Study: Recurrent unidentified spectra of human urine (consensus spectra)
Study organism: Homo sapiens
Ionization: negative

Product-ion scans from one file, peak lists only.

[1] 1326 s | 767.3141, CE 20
383.1521|100% 384.1554|13%

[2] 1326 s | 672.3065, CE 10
245.0481|1% 672.3057|100%

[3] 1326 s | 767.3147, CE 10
383.1527|100% 384.1561|12% 767.3131|5%

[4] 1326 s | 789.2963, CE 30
96.9583|7% 383.1521|100% 384.1554|13% 789.2947|5%

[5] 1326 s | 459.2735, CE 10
322.8864|1% 459.2723|100%

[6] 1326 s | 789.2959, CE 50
96.9582|100% 383.1520|33% 384.1554|4%

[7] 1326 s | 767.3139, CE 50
96.9583|100% 383.1520|41% 384.1555|5%

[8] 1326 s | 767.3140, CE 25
383.1522|100% 384.1555|13%

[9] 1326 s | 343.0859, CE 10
343.0857|100% 343.2111|1%

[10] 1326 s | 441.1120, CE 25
383.1528|100% 384.1561|17% 441.1117|36%

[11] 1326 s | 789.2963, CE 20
245.0473|2% 383.1521|74% 384.1555|10% 789.2945|100%

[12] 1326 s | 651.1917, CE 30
245.0478|100% 246.0511|7% 383.1523|26% 384.1557|4% 651.1906|6%

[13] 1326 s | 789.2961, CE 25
96.9584|3% 383.1521|100% 384.1554|13% 789.2947|26%

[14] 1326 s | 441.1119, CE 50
96.9590|100% 383.1527|22% 384.1561|4%

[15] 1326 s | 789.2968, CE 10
245.0476|1% 383.1528|3% 445.1889|1% 789.2953|100%

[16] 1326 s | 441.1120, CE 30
96.9591|7% 383.1529|100% 384.1561|16% 441.1119|9%

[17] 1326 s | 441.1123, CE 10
304.9139|1% 373.1864|1% 383.1530|2% 441.1122|100%

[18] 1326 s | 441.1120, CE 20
113.0234|3% 383.1528|69% 384.1561|11% 441.1117|100%

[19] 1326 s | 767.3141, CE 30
96.9584|5% 383.1521|100% 384.1554|13%

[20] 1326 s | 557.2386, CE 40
179.1441|7% 191.1053|3% 223.1341|33% 245.1161|100% 267.1240|9% 289.1060|40%

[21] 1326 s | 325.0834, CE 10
237.0795|3% 267.1240|26% 289.1060|85% 325.0827|100%

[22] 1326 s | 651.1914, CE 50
79.9558|5% 80.9636|11% 96.9585|31% 165.0906|21% 245.0477|100% 246.0510|7% 383.1523|10%

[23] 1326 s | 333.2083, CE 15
333.2074|100%

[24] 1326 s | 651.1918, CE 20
245.0478|73% 246.0509|5% 383.1524|18% 384.1556|3% 651.1906|100%

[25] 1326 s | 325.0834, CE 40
151.1128|5% 179.1441|52% 183.0122|4% 191.1054|37% 223.1341|59% 245.1161|100% 289.1061|4%

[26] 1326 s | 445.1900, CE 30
113.0234|1% 259.1810|1% 445.1898|100%

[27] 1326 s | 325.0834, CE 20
223.1341|19% 245.1162|9% 267.1241|61% 289.1060|100% 325.0813|5%

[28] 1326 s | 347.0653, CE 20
245.1160|13% 279.1579|5% 289.1059|100% 303.0747|15% 347.0645|53%

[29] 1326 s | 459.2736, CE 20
113.0238|1% 391.2853|12% 392.2888|1% 413.2670|1% 459.2722|100%

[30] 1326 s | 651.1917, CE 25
245.0476|100% 246.0511|7% 383.1523|27% 384.1556|4% 651.1906|27%
